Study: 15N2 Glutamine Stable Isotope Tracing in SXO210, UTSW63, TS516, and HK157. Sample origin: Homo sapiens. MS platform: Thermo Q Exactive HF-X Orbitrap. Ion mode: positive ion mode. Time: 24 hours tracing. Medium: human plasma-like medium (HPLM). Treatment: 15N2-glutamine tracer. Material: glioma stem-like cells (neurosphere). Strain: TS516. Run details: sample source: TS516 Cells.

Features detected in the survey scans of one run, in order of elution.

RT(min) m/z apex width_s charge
8.71 509.008 5.9e4 7 -
8.71 299.093 5.8e4 21 -
8.71 314.073 5.6e4 8 -
8.71 264.089 5.3e4 14 -
8.71 240.066 4.7e4 13 -
8.71 452.015 4.3e4 12 -
8.71 122.073 2.9e4 22 -
8.73 458.073 2.5e5 10 -
8.73 480.055 2.1e5 10 -
8.73 298.095 1.8e5 20 -
8.73 496.029 1.4e5 10 -
8.73 85.041 1.1e5 16 -
8.73 243.037 1.1e5 9 -
8.73 83.061 7.1e4 9 -
8.73 502.037 7.0e4 7 -
8.73 275.170 6.4e4 9 -
8.73 302.019 5.8e4 10 -
8.73 258.109 5.5e4 20 -
8.73 263.060 5.4e4 6 -
8.73 284.171 5.3e4 7 -
8.73 297.003 4.7e4 6 -
8.73 119.081 4.6e4 9 -
8.73 259.092 4.1e4 7 -
8.73 221.023 4.0e4 9 -
8.75 209.058 4.9e5 9 -
8.75 244.078 4.2e5 6 -
8.75 383.114 3.2e5 6 -
8.75 276.118 3.1e5 7 -
8.75 306.057 2.2e5 8 -
8.75 407.074 2.0e5 6 -
8.75 232.060 1.7e5 12 -
8.75 247.014 1.7e5 7 -
8.75 391.100 1.5e5 7 -
8.75 253.044 1.4e5 15 -
8.75 312.176 8.7e4 10 -
8.75 518.011 7.1e4 10 -
8.75 430.033 5.9e4 10 -
8.75 422.958 4.5e4 8 -
8.75 145.097 4.3e4 24 -
8.75 398.057 3.1e4 5 -
8.77 290.083 2.0e5 9 -
8.77 91.054 2.0e5 9 -
8.77 198.088 1.9e5 20 -
8.77 248.034 1.8e5 18 -
8.77 227.063 1.6e5 9 -
8.77 231.040 1.5e5 8 -
8.77 402.134 1.2e5 16 -
8.77 278.112 9.1e4 6 -
8.77 541.081 8.6e4 5 -
8.77 132.101 7.3e4 87 -
8.77 519.100 7.3e4 7 -
8.77 305.052 6.4e4 5 -
8.77 271.032 6.1e4 5 -
8.77 322.999 6.0e4 7 -
8.77 120.011 5.3e4 9 -
8.77 281.029 5.1e4 8 -
8.77 398.995 5.1e4 6 -
8.77 400.976 5.1e4 8 -
8.77 383.964 4.7e4 7 -
8.77 406.984 3.1e4 8 -
8.77 285.049 3.0e4 10 -
8.77 558.032 3.0e4 7 -
8.79 194.102 2.3e5 16 -
8.79 320.088 2.3e5 7 -
8.79 191.065 2.1e5 6 -
8.79 361.018 1.7e5 8 -
8.79 229.021 1.6e5 8 -
8.79 205.081 1.6e5 8 -
8.79 268.102 1.4e5 13 -
8.79 560.076 1.4e5 11 1
8.79 329.007 8.3e4 9 -
8.79 307.025 8.3e4 12 -
8.79 289.079 7.9e4 8 -
8.79 405.198 7.7e4 9 -
8.79 137.058 7.3e4 13 -
8.79 655.083 7.1e4 9 -
8.79 242.000 6.7e4 10 -
8.79 582.059 6.5e4 8 -
8.79 506.091 6.2e4 7 -
8.79 239.063 6.2e4 10 -
8.79 236.072 6.0e4 8 -
8.79 273.948 6.0e4 8 -
8.79 492.238 5.7e4 10 -
8.79 574.021 5.6e4 7 -
8.79 334.082 3.7e4 5 -
8.79 758.566 2.9e4 24 -
8.81 213.047 3.0e5 7 -
8.81 176.091 2.6e5 11 -
8.81 251.966 1.3e5 9 -
8.81 514.083 9.7e4 6 -
8.81 262.150 8.7e4 9 -
8.81 344.981 7.5e4 10 -
8.81 536.066 6.7e4 7 -
8.81 197.053 5.5e4 13 -
8.81 383.019 4.1e4 7 -
8.83 235.992 4.4e5 8 -
8.83 134.044 3.0e5 8 -
8.83 158.044 1.9e5 7 -
8.83 236.989 1.6e5 9 -
8.83 177.052 1.6e5 9 -
8.83 257.974 1.1e5 11 -
8.83 224.833 9.9e4 9 -
8.83 179.048 7.9e4 16 -
8.83 122.078 7.7e4 9 -
8.83 255.058 6.8e4 6 -
8.83 561.103 6.7e4 8 -
8.83 373.084 6.5e4 5 -
8.83 252.963 5.3e4 7 -
8.83 105.042 4.7e4 12 -
8.83 89.035 3.9e4 27 -
8.83 233.058 3.5e4 24 -
8.83 118.065 3.5e4 10 -
8.83 361.038 3.4e4 5 -
8.85 304.160 3.0e5 9 -
8.85 221.015 2.3e5 9 -
8.85 349.017 1.9e5 22 -
8.85 362.998 1.9e5 10 -
8.85 232.140 1.4e5 10 -
8.85 98.984 1.3e5 13 -
8.85 363.994 1.2e5 12 -
8.85 135.041 9.2e4 8 -
8.85 641.089 7.3e4 8 -
8.85 671.058 6.9e4 8 -
8.85 693.039 6.5e4 8 -
8.85 395.010 6.4e4 6 -
8.85 214.031 6.1e4 14 -
8.85 464.233 5.5e4 7 -
8.85 400.953 4.9e4 7 -
8.85 301.079 4.6e4 9 -
8.85 466.061 3.7e4 6 -
8.87 262.027 5.0e5 8 -
8.87 348.021 4.3e5 8 -
8.87 276.154 3.1e5 10 1
8.87 357.055 3.0e5 8 -
8.87 327.036 2.8e5 9 -
8.87 369.006 2.4e5 8 -
8.87 384.980 2.0e5 10 -
8.87 262.139 1.8e5 8 -
8.87 184.063 1.8e5 11 -
8.87 539.121 1.5e5 8 -
8.87 139.051 1.4e5 5 -
8.87 373.028 1.2e5 8 -
8.87 159.041 1.0e5 9 -
8.87 385.977 8.4e4 9 -
8.87 371.000 7.6e4 9 -
8.87 379.036 7.5e4 9 -
8.87 199.107 6.1e4 9 -
8.87 219.133 5.0e4 10 -
8.87 130.061 4.7e4 18 -
8.87 268.035 3.9e4 9 -
8.87 122.027 3.1e4 19 -
8.89 246.053 3.5e5 8 -
8.89 267.038 2.9e5 10 -
8.89 106.066 2.3e5 10 -
8.89 189.073 1.2e5 17 -
8.89 106.093 8.4e4 9 -
8.89 204.134 8.4e4 18 -
8.89 330.058 6.5e4 10 -
8.89 135.024 6.4e4 9 -
8.89 176.102 5.5e4 12 -
8.89 217.081 4.3e4 28 -
8.90 324.058 5.2e5 10 -
8.90 113.047 3.1e5 7 -
8.90 106.088 2.6e5 7 1
8.90 346.040 2.5e5 8 -
8.90 347.037 2.0e5 8 -
8.90 283.011 1.8e5 10 -
8.90 89.018 1.7e5 8 -
8.90 224.835 1.4e5 15 -
8.90 212.042 1.3e5 8 -
8.90 370.003 1.3e5 9 -
8.90 760.582 1.2e5 34 1
8.90 114.044 1.1e5 9 -
8.90 262.103 9.2e4 10 -
8.90 106.091 9.1e4 10 -
8.90 293.133 8.6e4 12 -
8.90 289.019 7.6e4 14 -
8.90 304.993 7.3e4 10 -
8.90 84.081 6.9e4 30 -
8.90 90.074 6.1e4 23 -
8.90 226.067 6.0e4 10 -
8.90 115.041 6.0e4 7 -
8.90 300.860 5.8e4 12 -
8.90 84.064 5.6e4 12 -
8.90 314.975 5.5e4 24 -
8.90 421.172 4.4e4 43 -
8.90 107.084 4.4e4 22 -
8.90 383.995 3.6e4 6 -
8.90 735.039 3.3e4 10 -
8.90 122.088 3.1e4 23 -
8.92 447.066 2.3e5 8 -
8.92 106.106 2.2e5 9 -
8.92 630.068 1.9e5 13 -
8.92 448.062 1.8e5 7 -
8.92 403.131 1.4e5 21 -
8.92 610.081 1.3e5 13 1
8.92 310.085 9.7e4 17 -
8.92 449.060 8.4e4 9 -
8.92 732.551 7.9e4 16 -
8.92 106.092 7.7e4 12 -
8.92 382.043 7.5e4 45 -
8.92 668.024 7.0e4 10 -
8.92 786.598 6.2e4 15 -
8.92 831.150 6.1e4 7 -
8.92 195.122 5.7e4 20 -
8.92 187.126 5.1e4 63 -
8.92 257.041 5.1e4 7 -
8.92 226.179 4.9e4 20 -
8.92 289.161 4.8e4 9 -
8.92 310.090 4.5e4 32 -
8.92 78.769 4.1e4 22 -
8.92 239.105 3.5e4 30 -
8.94 426.989 2.5e5 13 -
8.94 427.986 1.5e5 12 -
8.94 380.988 1.1e5 8 -
8.94 392.966 1.1e5 20 -
8.94 85.041 1.1e5 7 -
8.94 106.090 1.1e5 15 -
8.94 669.020 9.8e4 10 -
8.94 648.037 7.8e4 7 -
8.94 390.987 7.6e4 8 -
8.94 348.034 7.5e4 21 -
8.94 100.112 7.5e4 9 -
8.94 92.070 6.7e4 14 -
8.94 368.022 4.0e4 19 -
8.94 286.043 3.2e4 12 -
8.94 790.103 3.0e4 10 -
8.96 359.006 5.3e5 7 1
8.96 138.055 4.9e5 10 -
8.96 139.051 4.9e5 9 -
8.96 376.992 3.4e5 9 -
8.96 631.065 2.9e5 10 1
8.96 608.086 2.0e5 12 -
8.96 378.989 1.8e5 9 -
8.96 144.065 1.6e5 13 -
8.96 96.044 1.3e5 14 -
8.96 768.120 1.2e5 12 1
8.96 652.050 1.2e5 10 -
8.96 442.963 1.0e5 9 -
8.96 97.041 9.9e4 9 -
8.96 260.087 8.7e4 7 -
8.96 646.042 8.0e4 9 -
8.96 398.973 7.9e4 8 -
8.96 122.057 6.7e4 20 -
8.96 343.064 6.3e4 6 -
8.96 406.005 5.5e4 9 -
8.96 168.065 5.0e4 8 -
8.96 396.961 4.7e4 7 -
8.96 394.981 4.5e4 9 -
8.96 94.045 3.5e4 17 -
8.96 300.058 3.4e4 9 -
8.96 690.005 3.3e4 7 -
8.96 311.083 3.2e4 10 -
8.98 609.083 3.1e5 9 -
8.98 186.075 3.1e5 10 -
8.98 187.072 2.9e5 12 -
8.98 144.927 2.1e5 10 -
8.98 653.047 1.6e5 10 1
8.98 405.008 1.2e5 12 -
8.98 145.062 1.2e5 10 -
8.98 647.039 1.1e5 13 -
8.98 394.963 8.0e4 6 -
8.98 122.106 7.3e4 31 -
8.98 224.836 7.3e4 8 -
8.98 414.947 6.9e4 9 -
8.98 126.055 6.8e4 13 -
8.98 428.984 6.0e4 9 -
8.98 127.051 5.5e4 8 -
8.98 675.029 4.4e4 9 -
8.98 304.898 4.2e4 7 -
9.00 128.953 2.6e5 10 -
9.00 78.955 1.4e5 12 -
9.00 290.144 1.1e5 8 -
9.00 87.055 9.8e4 16 -
9.00 291.154 7.6e4 7 -
9.00 104.992 7.3e4 8 -
9.00 80.948 6.9e4 8 -
9.00 691.003 5.3e4 7 -
9.00 194.084 3.1e4 10 -
9.02 371.996 3.9e5 9 -
9.02 387.969 1.6e5 10 -
9.02 393.978 1.2e5 7 -
9.02 409.952 9.0e4 8 -
9.02 98.060 5.1e4 23 -
9.04 91.054 1.6e5 8 -
9.04 507.157 1.0e5 10 -
9.04 491.182 7.9e4 13 -
9.04 387.009 7.5e4 7 -
9.04 351.011 5.3e4 12 -
9.04 112.895 4.2e4 8 -
9.04 109.101 3.5e4 27 -
9.06 137.045 3.6e5 8 -
9.06 349.053 2.9e5 8 1
9.06 371.035 1.8e5 7 -
9.06 315.088 1.1e5 15 -
9.06 321.128 8.8e4 9 -
9.06 157.097 4.4e4 24 -
9.06 130.061 3.8e4 9 -
9.06 307.149 3.5e4 5 -
9.06 408.991 3.3e4 5 -
9.06 106.050 2.9e4 23 -
9.08 85.041 9.2e4 14 -
9.08 144.982 6.9e4 7 -
9.08 129.065 5.3e4 19 -
9.08 315.093 4.3e4 13 -
9.08 88.039 3.9e4 17 -
9.08 169.133 3.1e4 37 -
9.08 313.175 3.1e4 13 -
9.10 469.201 2.2e5 14 1
9.10 213.098 2.0e5 22 -
9.10 191.066 1.1e5 8 -
9.10 228.195 4.7e4 22 -
9.10 383.995 4.1e4 7 -
9.12 324.058 5.4e5 9 -
9.12 325.055 3.7e5 9 -
9.12 278.880 2.1e5 16 -
9.12 380.856 1.3e5 8 -
9.12 362.014 9.6e4 13 -
9.12 363.011 8.0e4 21 -
9.12 327.049 7.8e4 7 -
9.12 206.066 4.1e4 21 -
9.12 192.063 3.6e4 5 -
9.12 159.112 3.0e4 32 -
9.14 113.047 2.4e5 9 -
9.14 326.052 1.7e5 9 -
9.14 487.972 1.3e5 14 -
9.14 224.834 8.6e4 14 -
9.14 396.830 8.0e4 10 -
9.14 430.028 6.9e4 10 -
9.14 398.839 6.5e4 8 -
9.14 73.273 6.4e4 7 -
9.14 294.853 6.4e4 16 -
9.14 472.996 5.3e4 16 -
9.14 137.058 5.0e4 21 -
9.14 278.909 4.9e4 9 -
9.14 418.812 4.8e4 5 -
9.14 382.864 4.5e4 12 -
9.14 72.044 4.2e4 24 -
9.14 589.950 4.1e4 14 -
9.14 290.268 3.8e4 20 -
9.14 381.149 3.5e4 7 -
9.14 138.066 3.4e4 16 -
9.16 465.991 3.1e5 12 -
9.16 136.061 2.7e5 22 -
9.16 262.906 1.8e5 19 -
9.16 114.055 1.3e5 9 -
9.16 174.895 1.1e5 25 -
9.16 466.987 9.1e4 9 -
9.16 256.927 8.2e4 8 -
9.16 315.068 7.6e4 15 -
9.16 243.142 6.1e4 7 -
9.16 336.893 5.7e4 5 -
9.16 186.123 5.3e4 27 -
9.16 145.097 5.1e4 38 -
9.16 416.871 4.5e4 6 -
9.16 488.002 4.3e4 9 -
9.16 131.118 3.9e4 29 -
9.16 174.039 3.5e4 6 -
9.16 451.002 3.5e4 12 -
9.16 73.274 3.3e4 8 -
9.16 162.022 2.8e4 17 -
9.18 261.036 3.0e5 8 -
9.18 298.992 2.3e5 8 -
9.18 278.063 2.1e5 9 -
9.18 192.032 1.6e5 8 -
9.18 185.041 1.6e5 8 -
9.18 471.999 1.5e5 14 -
9.18 85.028 1.3e5 8 -
9.18 293.189 1.0e5 8 -
9.18 199.180 8.1e4 67 -
9.18 247.091 8.1e4 9 -
9.18 130.159 8.0e4 23 -
9.18 336.948 7.9e4 9 -
9.18 177.086 7.2e4 19 -
9.18 466.957 5.8e4 9 -
9.18 456.906 5.2e4 6 -
9.18 732.027 5.0e4 9 -
9.18 543.047 4.8e4 5 -
9.18 855.063 4.7e4 8 1
9.18 146.027 4.7e4 8 -
9.18 419.314 4.5e4 7 -
9.18 406.853 4.1e4 13 -
9.18 116.010 4.1e4 5 -
9.18 877.046 3.5e4 6 -
9.18 491.031 3.5e4 16 -
9.18 342.861 3.3e4 22 -
9.20 130.050 5.6e5 12 1
9.20 305.000 4.9e5 8 -
9.20 148.060 4.6e5 5 -
9.20 320.974 4.2e5 9 -
9.20 149.070 4.0e5 5 -
9.20 210.133 3.5e5 22 -
9.20 451.013 1.9e5 14 -
9.20 440.932 1.1e5 9 -
9.20 140.010 1.1e5 9 -
9.20 710.045 7.9e4 5 -
9.20 176.961 7.4e4 8 -
9.20 565.029 6.5e4 6 -
9.20 202.957 6.3e4 8 -
9.20 386.991 5.6e4 10 -
